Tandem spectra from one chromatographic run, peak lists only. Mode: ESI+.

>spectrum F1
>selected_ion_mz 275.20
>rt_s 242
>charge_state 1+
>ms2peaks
55.055: 21.6
67.055: 21.2
69.070: 19.4
79.055: 19.6
81.070: 36.5
83.086: 16.3
91.055: 36.3
93.070: 32.1
95.086: 31.9
97.101: 6.1
105.070: 76.1
107.086: 36.1
109.101: 8.9
117.070: 9.7
119.086: 69.8
121.101: 17.0
129.070: 6.1
131.086: 27.7
133.101: 100.0
135.080: 7.9
135.117: 5.8
145.101: 30.5
146.104: 6.8
147.117: 90.0
149.096: 15.1
149.132: 5.5
157.100: 7.1
159.117: 19.7
161.133: 16.3
163.112: 6.7
171.118: 5.9
173.132: 14.7
177.127: 6.0
226.894: 15.8
257.190: 6.8
275.200: 98.8

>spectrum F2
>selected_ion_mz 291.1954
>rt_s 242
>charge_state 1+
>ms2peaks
55.019: 17.5
55.055: 27.4
57.034: 27.4
67.055: 27.5
69.070: 13.2
79.055: 37.2
81.070: 50.0
83.086: 24.7
91.055: 23.7
93.070: 37.5
95.086: 22.2
97.101: 23.3
105.070: 28.4
107.049: 13.5
107.086: 27.6
109.065: 43.8
117.070: 30.7
119.086: 60.3
121.065: 17.1
121.101: 18.7
123.080: 13.4
125.096: 18.3
131.086: 37.9
133.101: 16.1
135.080: 100.0
143.086: 16.0
145.101: 47.0
147.080: 53.2
149.096: 23.2
157.101: 20.5
159.116: 15.4
161.096: 27.4
217.158: 16.6
249.149: 14.1
273.184: 25.9
291.195: 21.3

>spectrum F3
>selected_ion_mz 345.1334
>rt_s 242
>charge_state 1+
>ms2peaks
107.049: 99.8
114.976: 3.8
165.091: 86.1
197.051: 4.3
205.086: 21.8
209.080: 37.6
226.218: 5.0
241.235: 7.9
253.085: 5.1
268.109: 100.0
269.080: 20.5
269.110: 7.5
271.133: 8.3
284.104: 75.6
285.111: 4.3
299.128: 16.0

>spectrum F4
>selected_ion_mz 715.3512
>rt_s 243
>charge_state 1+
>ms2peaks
64.096: 5.7
347.096: 10.6
391.245: 2.8
493.153: 5.9
500.086: 2.0
535.284: 2.3
553.298: 91.1
554.300: 12.9
645.268: 1.8
715.350: 100.0

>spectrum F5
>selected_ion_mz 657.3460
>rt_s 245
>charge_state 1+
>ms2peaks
150.196: 1.3
177.055: 1.8
178.095: 1.6
272.106: 1.4
313.125: 1.5
459.183: 10.1
511.288: 30.2
512.290: 1.9
601.570: 1.6
631.224: 1.4
657.345: 100.0

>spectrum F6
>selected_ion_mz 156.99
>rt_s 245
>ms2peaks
53.940: 4.5
72.938: 3.6
74.938: 29.4
78.997: 7.3
92.948: 9.7
97.008: 14.1
106.992: 34.8
110.071: 4.1
113.964: 2.9
114.967: 3.4
115.964: 100.0
125.003: 48.2
126.955: 5.7
133.950: 3.2
133.975: 19.8
144.966: 2.6

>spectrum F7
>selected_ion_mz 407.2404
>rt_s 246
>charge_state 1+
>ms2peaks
64.050: 3.7
81.070: 6.7
93.070: 4.8
109.969: 4.4
145.100: 4.6
187.148: 6.4
213.056: 5.0
255.207: 5.2
269.138: 5.4
407.239: 100.0

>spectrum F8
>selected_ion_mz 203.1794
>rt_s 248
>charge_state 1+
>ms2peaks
55.055: 3.1
57.070: 1.7
67.055: 3.3
69.070: 6.8
79.055: 1.5
81.070: 17.1
84.960: 15.1
91.055: 2.0
93.070: 15.5
95.086: 47.0
105.070: 18.1
105.104: 1.6
107.086: 27.3
109.101: 37.1
110.105: 1.7
116.952: 2.8
117.071: 1.7
119.086: 19.0
121.101: 22.2
123.116: 6.9
133.101: 23.6
135.117: 2.4
145.101: 1.8
147.117: 39.5
161.096: 2.0
161.132: 15.5
162.974: 2.0
175.148: 8.7
180.983: 3.6
203.179: 100.0

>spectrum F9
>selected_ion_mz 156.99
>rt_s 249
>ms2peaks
53.940: 3.9
72.938: 4.6
74.938: 31.5
78.998: 5.1
92.948: 10.7
97.008: 14.3
106.992: 35.2
110.071: 4.7
113.964: 4.2
114.967: 3.3
115.964: 100.0
125.003: 43.2
126.955: 6.2
133.950: 3.0
133.975: 19.3
144.966: 2.2

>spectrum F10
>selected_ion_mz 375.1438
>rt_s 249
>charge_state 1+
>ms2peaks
137.060: 100.0
138.063: 2.3
165.091: 10.1
205.086: 10.1
209.080: 25.0
269.116: 2.4
283.096: 9.1
297.112: 6.1
298.119: 46.3
299.091: 13.7
299.123: 3.4
301.143: 8.1
314.115: 32.3
315.118: 2.1
329.137: 8.1

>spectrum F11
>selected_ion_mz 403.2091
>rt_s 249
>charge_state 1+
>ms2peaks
145.101: 2.1
240.233: 5.8
327.084: 2.9
355.081: 5.2
373.091: 100.0
374.096: 10.2
375.213: 5.0
388.115: 9.5
403.207: 26.5

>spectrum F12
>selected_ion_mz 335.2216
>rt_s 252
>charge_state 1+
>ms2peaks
55.055: 14.0
57.070: 5.0
59.050: 5.1
67.055: 8.0
69.070: 85.3
79.055: 25.2
81.070: 23.3
83.086: 17.4
91.055: 18.3
93.071: 23.7
95.086: 22.4
97.065: 7.6
105.070: 18.0
107.049: 100.0
107.086: 25.8
109.101: 30.0
111.081: 4.3
111.117: 17.2
117.070: 14.3
119.085: 14.0
121.101: 17.6
123.117: 15.1
131.086: 17.5
133.101: 15.7
135.080: 4.1
135.117: 7.5
139.112: 7.7
143.085: 4.3
145.064: 4.9
145.101: 5.1
149.132: 12.6
177.091: 5.3
180.803: 4.0
233.730: 3.6
258.987: 3.6
335.220: 5.1

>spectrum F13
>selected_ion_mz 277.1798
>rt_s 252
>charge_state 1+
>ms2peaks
55.055: 2.3
67.055: 4.6
69.070: 4.2
79.055: 4.3
81.070: 13.4
83.086: 2.4
91.055: 2.1
93.070: 5.9
95.086: 6.5
105.070: 2.3
107.086: 6.1
109.065: 7.5
109.101: 3.4
111.044: 11.1
119.085: 4.3
121.101: 6.1
125.059: 3.3
133.101: 4.7
135.080: 2.2
135.117: 6.0
137.060: 100.0
138.063: 3.9
147.080: 2.1
147.117: 5.7
149.096: 2.9
149.133: 2.0
151.075: 2.7
161.096: 4.0
161.132: 2.1
163.111: 2.5
175.111: 3.8
203.180: 2.2
213.164: 2.1

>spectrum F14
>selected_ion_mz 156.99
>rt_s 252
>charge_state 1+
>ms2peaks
53.940: 3.7
72.938: 3.9
74.938: 31.3
78.997: 6.4
92.949: 9.5
97.008: 13.8
106.992: 36.2
110.072: 4.9
113.964: 3.6
114.965: 3.1
115.964: 100.0
125.003: 46.3
126.955: 6.2
133.950: 2.9
133.975: 20.6

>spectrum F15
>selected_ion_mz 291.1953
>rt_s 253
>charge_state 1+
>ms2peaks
55.019: 13.1
55.055: 14.7
57.034: 28.9
67.055: 17.2
69.070: 8.8
79.055: 19.3
81.070: 20.0
83.086: 9.9
85.065: 8.3
91.055: 18.3
93.070: 18.6
95.086: 11.8
105.070: 17.5
107.049: 12.2
107.086: 22.7
109.065: 39.9
117.070: 14.2
119.086: 14.2
121.101: 11.3
123.081: 7.5
129.070: 8.7
131.086: 26.6
133.101: 13.9
135.080: 100.0
135.117: 7.3
143.086: 9.0
145.101: 19.9
147.080: 13.5
149.096: 13.1
157.101: 11.6
161.096: 13.5
171.117: 7.2
217.159: 16.0
235.010: 12.6
273.185: 13.7
291.196: 20.1

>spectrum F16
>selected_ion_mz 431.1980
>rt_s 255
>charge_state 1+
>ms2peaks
64.049: 6.7
119.061: 2.6
195.091: 10.0
220.087: 100.0
221.090: 5.8
237.113: 22.4
313.145: 46.4
314.147: 5.6
431.198: 83.9

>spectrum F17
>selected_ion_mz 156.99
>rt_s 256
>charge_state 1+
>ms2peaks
53.940: 3.3
72.938: 3.7
74.938: 31.5
78.998: 5.7
92.948: 10.2
97.008: 13.6
106.992: 33.6
110.071: 3.2
113.964: 3.4
114.966: 3.2
115.964: 100.0
116.972: 2.1
125.003: 43.3
126.955: 5.3
133.950: 3.0
133.975: 19.6

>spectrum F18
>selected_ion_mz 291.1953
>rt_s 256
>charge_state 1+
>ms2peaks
55.019: 14.6
55.055: 16.8
57.034: 21.1
67.055: 24.0
79.055: 31.2
81.070: 41.9
83.086: 12.5
91.055: 18.8
93.070: 27.8
95.049: 21.3
95.086: 21.4
97.102: 14.8
105.070: 18.2
107.049: 9.0
107.086: 29.9
109.065: 50.4
117.070: 22.8
119.086: 36.8
121.065: 12.8
121.101: 14.0
125.096: 9.0
129.070: 10.0
131.086: 27.7
133.101: 11.9
135.080: 100.0
143.085: 10.0
145.101: 28.1
147.080: 33.2
149.096: 14.2
157.101: 10.2
159.117: 11.5
161.096: 17.9
171.117: 8.7
249.148: 10.6
273.184: 14.1
291.196: 12.5

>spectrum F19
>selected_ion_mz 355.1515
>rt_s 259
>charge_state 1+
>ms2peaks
72.974: 4.6
81.070: 6.2
127.121: 4.6
130.062: 5.1
214.790: 5.4
249.073: 8.9
264.097: 73.4
295.077: 7.3
308.900: 28.0
355.151: 100.0

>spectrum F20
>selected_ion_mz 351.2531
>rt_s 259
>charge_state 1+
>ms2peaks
55.055: 10.4
67.055: 42.5
69.070: 11.1
79.055: 36.1
81.070: 52.9
83.086: 12.4
91.055: 100.0
92.058: 28.3
93.070: 58.3
95.086: 42.2
105.070: 46.7
107.086: 57.1
109.102: 37.3
117.070: 10.5
119.086: 55.3
121.101: 53.9
131.085: 27.7
133.101: 75.6
135.117: 51.2
143.085: 10.3
145.101: 33.6
147.117: 80.9
149.132: 32.3
155.107: 54.6
156.110: 15.3
157.101: 14.2
159.117: 25.0
161.132: 50.8
171.116: 24.4
173.132: 17.0
175.148: 25.5
185.133: 19.5
199.147: 12.9
231.211: 10.6
241.195: 24.1
259.206: 88.5

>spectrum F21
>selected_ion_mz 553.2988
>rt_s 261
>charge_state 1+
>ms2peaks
184.034: 1.8
185.042: 9.4
201.037: 5.5
259.078: 2.4
275.075: 3.3
318.107: 1.3
331.099: 13.3
345.116: 2.8
359.131: 1.9
387.161: 1.4
391.244: 6.5
404.489: 1.4
415.192: 2.9
443.223: 1.8
455.227: 1.7
483.222: 6.7
484.223: 1.4
535.289: 1.8
553.298: 100.0

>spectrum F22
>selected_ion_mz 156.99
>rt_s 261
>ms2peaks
53.940: 3.9
72.938: 4.1
74.938: 31.0
78.998: 7.3
92.948: 10.4
97.008: 15.0
106.992: 35.2
110.071: 4.3
113.964: 4.5
114.965: 2.9
115.964: 100.0
116.972: 2.7
125.003: 47.0
126.955: 5.7
133.950: 2.1
133.975: 20.9

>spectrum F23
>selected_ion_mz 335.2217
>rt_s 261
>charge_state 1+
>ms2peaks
69.070: 21.5
81.070: 30.3
93.070: 33.2
95.086: 14.3
105.070: 34.4
107.086: 58.0
109.101: 44.2
117.070: 10.0
119.086: 100.0
121.101: 26.8
123.117: 11.6
131.085: 11.0
133.101: 52.7
135.080: 14.3
135.117: 10.3
139.111: 7.6
145.101: 10.1
147.081: 25.9
147.116: 14.7
149.096: 24.8
157.100: 8.0
159.081: 8.8
159.117: 8.1
161.096: 14.2
165.091: 81.0
171.117: 7.8
173.133: 7.6
177.092: 20.3
179.107: 38.1
185.132: 7.8
195.118: 8.0
197.133: 10.4
239.179: 27.4
257.188: 9.1
299.199: 12.8
335.221: 13.4

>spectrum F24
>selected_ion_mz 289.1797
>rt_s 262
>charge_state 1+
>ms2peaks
55.055: 6.2
57.034: 6.1
57.070: 5.8
83.086: 5.4
95.086: 7.6
99.081: 10.4
109.101: 7.2
119.086: 6.6
137.060: 22.5
151.075: 4.7
159.080: 13.0
163.075: 33.6
171.080: 9.0
175.076: 6.2
177.091: 36.7
185.096: 9.8
187.075: 9.3
189.091: 16.7
191.107: 15.2
201.091: 28.9
203.106: 100.0
204.110: 11.5
205.123: 6.8
215.107: 13.2
217.122: 7.1
219.138: 5.1
229.122: 7.2
231.102: 7.9
231.138: 12.4
242.130: 6.4
242.247: 13.3
261.185: 5.5
271.169: 21.5
273.148: 13.5
274.152: 7.8
289.180: 29.4

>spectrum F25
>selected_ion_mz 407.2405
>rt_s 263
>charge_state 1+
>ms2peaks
54.959: 4.3
81.070: 5.0
95.086: 4.8
102.049: 3.8
107.086: 5.6
109.102: 4.6
121.101: 4.9
159.116: 4.6
195.090: 5.5
213.120: 9.3
215.181: 6.4
232.977: 5.0
309.165: 6.4
362.299: 4.6
407.240: 100.0

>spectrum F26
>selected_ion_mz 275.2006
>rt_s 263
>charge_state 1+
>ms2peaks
55.055: 22.1
67.055: 23.9
69.070: 23.3
79.055: 24.4
81.070: 41.9
83.086: 18.6
91.055: 37.8
93.070: 39.0
95.086: 40.7
105.070: 82.9
107.086: 42.9
109.065: 13.8
109.101: 22.9
117.070: 16.0
119.086: 81.9
121.101: 28.9
131.086: 39.7
133.101: 91.9
135.080: 19.6
135.117: 12.6
137.096: 16.6
145.101: 36.2
147.117: 88.2
149.096: 14.0
157.101: 18.8
159.117: 37.3
161.133: 25.3
163.112: 13.0
171.116: 7.0
173.132: 43.3
175.111: 14.8
183.117: 10.7
199.148: 14.2
201.127: 14.5
257.189: 21.0
275.200: 100.0

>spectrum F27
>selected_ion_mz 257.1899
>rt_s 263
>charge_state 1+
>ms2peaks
69.070: 5.5
81.070: 7.9
93.070: 13.3
95.086: 12.4
105.070: 9.6
107.086: 13.3
109.065: 7.2
109.101: 13.2
119.086: 15.2
121.101: 100.0
122.104: 5.6
131.086: 12.5
133.101: 8.6
135.080: 16.3
143.086: 13.8
145.101: 25.0
149.096: 3.4
157.101: 21.5
159.117: 21.3
163.112: 3.2
169.101: 7.2
171.116: 16.8
173.096: 3.1
173.132: 26.9
183.117: 12.3
185.132: 6.1
187.112: 6.5
187.148: 5.9
197.132: 8.9
199.148: 47.0
200.152: 3.4
201.127: 11.8
213.164: 11.9
215.179: 11.8
239.179: 14.9
257.190: 53.9

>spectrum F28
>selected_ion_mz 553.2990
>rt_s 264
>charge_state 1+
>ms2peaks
58.928: 4.0
82.909: 3.7
82.987: 3.6
115.081: 4.0
163.128: 3.5
185.042: 6.0
319.831: 3.9
336.161: 4.1
385.700: 3.8
391.241: 3.5
483.216: 4.3
553.298: 100.0

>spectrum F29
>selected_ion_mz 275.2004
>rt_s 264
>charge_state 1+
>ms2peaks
55.055: 21.8
67.055: 23.5
69.070: 21.9
71.050: 22.7
79.055: 26.2
81.070: 43.1
83.086: 17.7
85.065: 18.1
91.055: 36.0
93.070: 54.7
95.086: 57.7
105.070: 70.0
107.086: 58.3
109.101: 31.5
111.081: 19.5
119.086: 76.2
121.101: 57.7
131.085: 48.3
133.101: 96.1
135.080: 41.4
143.085: 18.4
145.101: 53.8
147.117: 67.9
157.101: 46.4
159.117: 56.0
171.117: 26.3
173.132: 100.0
174.137: 24.7
175.112: 22.2
177.127: 17.8
191.143: 17.6
199.148: 29.2
201.128: 18.9
235.169: 39.8
257.190: 23.4
275.200: 64.1

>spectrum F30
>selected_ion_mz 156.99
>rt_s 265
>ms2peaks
53.940: 3.6
72.938: 3.9
74.938: 30.4
78.997: 5.3
92.948: 9.5
97.008: 12.3
106.992: 31.3
110.072: 3.5
113.964: 3.5
114.965: 2.9
115.964: 100.0
125.003: 38.4
126.955: 4.6
133.975: 20.6
142.078: 2.4

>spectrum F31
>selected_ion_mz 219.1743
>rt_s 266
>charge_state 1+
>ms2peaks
57.071: 0.9
60.044: 0.6
81.070: 1.1
82.037: 0.7
92.090: 0.6
93.070: 1.0
105.070: 1.0
121.101: 1.3
131.085: 1.3
133.101: 1.0
134.956: 3.3
135.116: 1.3
150.951: 1.6
152.966: 1.0
159.117: 1.3
161.132: 1.1
168.827: 0.7
173.132: 0.9
175.148: 0.8
177.091: 0.9
191.144: 0.7
201.165: 0.8
203.143: 24.4
204.147: 1.4
219.174: 100.0

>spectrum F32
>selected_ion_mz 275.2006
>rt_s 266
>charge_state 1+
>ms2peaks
55.055: 17.2
64.972: 25.1
67.055: 15.3
69.070: 29.3
71.049: 11.2
79.054: 16.9
81.070: 40.5
83.086: 13.4
91.054: 32.6
93.070: 30.3
95.086: 36.2
97.102: 7.7
105.070: 78.5
107.086: 33.5
109.065: 7.5
109.101: 13.0
119.086: 71.8
121.101: 22.4
131.085: 25.8
133.101: 95.1
135.080: 15.6
137.096: 12.7
145.101: 29.9
147.117: 65.0
149.096: 17.1
157.101: 13.7
159.117: 33.8
161.132: 13.1
171.117: 14.2
173.132: 33.5
175.111: 12.6
199.148: 7.2
201.127: 7.5
226.894: 12.2
257.189: 17.5
275.200: 100.0

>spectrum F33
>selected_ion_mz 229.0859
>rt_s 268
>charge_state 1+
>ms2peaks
63.958: 13.3
67.055: 4.8
69.070: 0.9
81.070: 1.3
83.086: 1.1
95.086: 3.1
109.101: 4.9
159.044: 18.1
173.060: 4.8
175.039: 46.0
176.042: 4.0
183.081: 1.2
187.039: 33.6
187.075: 10.6
188.042: 1.9
189.055: 1.8
201.055: 13.2
201.091: 1.8
211.075: 1.9
214.062: 1.4
229.086: 100.0

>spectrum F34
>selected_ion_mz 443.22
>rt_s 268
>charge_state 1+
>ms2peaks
65.945: 5.5
95.041: 4.8
98.053: 5.7
123.926: 5.0
172.822: 5.2
295.151: 30.3
335.184: 8.2
407.240: 100.0

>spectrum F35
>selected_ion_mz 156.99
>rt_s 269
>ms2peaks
53.940: 3.6
72.938: 3.7
74.938: 32.1
78.998: 6.0
92.948: 10.3
97.008: 12.2
106.992: 31.3
110.072: 3.8
113.964: 3.3
114.966: 2.7
115.964: 100.0
125.003: 39.5
126.955: 4.5
133.950: 2.2
133.975: 18.8

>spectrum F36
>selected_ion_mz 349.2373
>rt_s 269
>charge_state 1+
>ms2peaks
57.034: 15.1
67.055: 33.5
69.070: 15.9
71.050: 12.9
79.055: 27.5
81.070: 47.9
83.086: 12.4
91.055: 41.2
93.070: 30.8
95.086: 42.4
105.070: 63.6
107.086: 23.7
109.065: 6.5
109.101: 15.7
117.070: 33.1
119.085: 62.6
121.101: 25.8
131.085: 79.0
133.101: 55.2
135.117: 14.0
143.085: 7.4
145.101: 100.0
147.117: 57.3
157.101: 23.8
159.117: 90.4
161.132: 17.8
169.101: 6.7
171.117: 21.9
173.132: 38.1
183.117: 15.0
197.132: 14.6
229.195: 13.5
239.179: 25.4
257.190: 70.7
275.201: 14.0
349.236: 21.0

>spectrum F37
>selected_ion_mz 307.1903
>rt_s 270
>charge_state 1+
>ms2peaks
55.055: 17.3
57.034: 25.8
67.055: 14.7
69.070: 4.0
79.055: 11.4
81.070: 25.4
83.050: 67.8
91.055: 12.4
93.070: 15.0
95.049: 3.7
95.086: 21.7
105.070: 15.6
107.049: 15.8
107.086: 12.8
109.065: 5.3
109.101: 4.9
111.044: 100.0
117.070: 5.8
119.086: 12.6
121.065: 4.3
121.101: 4.6
125.096: 4.9
131.086: 5.6
133.065: 4.3
133.101: 10.2
135.081: 10.2
135.117: 4.8
137.096: 3.8
145.101: 4.8
147.080: 11.3
147.117: 4.4
159.116: 5.4
177.126: 4.2
205.158: 5.8
289.181: 3.5
307.189: 4.1

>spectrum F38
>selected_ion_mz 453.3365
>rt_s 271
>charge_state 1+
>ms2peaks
81.070: 31.2
83.050: 13.5
93.070: 30.6
95.086: 59.9
105.070: 32.9
107.086: 55.3
109.101: 38.2
119.086: 61.4
121.101: 62.0
123.117: 21.9
125.096: 11.4
131.086: 16.4
133.101: 47.3
135.117: 33.4
145.101: 36.6
147.117: 26.1
149.132: 17.8
151.111: 12.6
159.117: 53.2
161.132: 30.8
163.148: 21.2
173.132: 32.7
175.148: 34.4
177.163: 22.3
187.148: 57.9
189.164: 93.5
191.143: 14.2
191.179: 16.0
199.148: 16.2
201.164: 100.0
202.167: 12.7
203.179: 24.8
213.164: 37.4
215.180: 37.3
219.174: 27.0
407.331: 16.7

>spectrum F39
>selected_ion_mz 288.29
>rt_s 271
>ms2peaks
57.034: 4.0
57.071: 15.1
67.055: 4.7
70.066: 7.6
71.086: 12.1
79.054: 4.2
81.070: 9.5
83.050: 5.2
85.102: 5.5
88.076: 27.4
91.055: 5.1
93.070: 4.9
105.070: 4.9
106.087: 70.7
107.049: 4.4
107.085: 2.6
109.029: 2.2
109.065: 3.5
111.044: 4.0
117.070: 4.3
119.086: 5.8
131.086: 3.3
133.065: 2.0
133.101: 3.5
135.080: 4.5
143.085: 2.1
145.101: 3.8
147.080: 5.1
159.080: 3.9
161.096: 5.2
177.091: 3.9
179.106: 6.3
195.092: 2.2
243.174: 3.1
261.185: 4.1
288.290: 100.0

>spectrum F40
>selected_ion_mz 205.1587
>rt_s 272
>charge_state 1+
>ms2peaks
55.055: 5.2
63.900: 40.5
67.055: 5.2
69.070: 9.5
79.055: 3.7
81.070: 57.9
83.049: 23.1
84.960: 4.7
91.055: 3.5
93.070: 12.9
95.086: 41.8
105.070: 49.7
107.086: 33.2
109.102: 9.6
113.964: 30.4
117.070: 5.6
119.086: 38.1
121.101: 26.5
123.117: 80.9
131.085: 38.1
131.974: 10.7
133.102: 28.2
135.117: 10.6
145.101: 82.2
146.105: 3.7
147.117: 21.6
159.117: 16.7
161.133: 3.5
163.112: 5.4
173.132: 50.9
175.148: 100.0
176.151: 9.7
177.164: 20.1
182.914: 8.8
187.148: 55.4
205.159: 71.6

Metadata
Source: Euphorbiaceae
Acquired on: Q-Exactive Plus
Preparation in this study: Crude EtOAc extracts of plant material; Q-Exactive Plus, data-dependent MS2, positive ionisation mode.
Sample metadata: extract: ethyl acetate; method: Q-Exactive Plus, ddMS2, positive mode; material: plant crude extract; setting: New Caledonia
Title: New Caledonian Euphorbiaceae part1
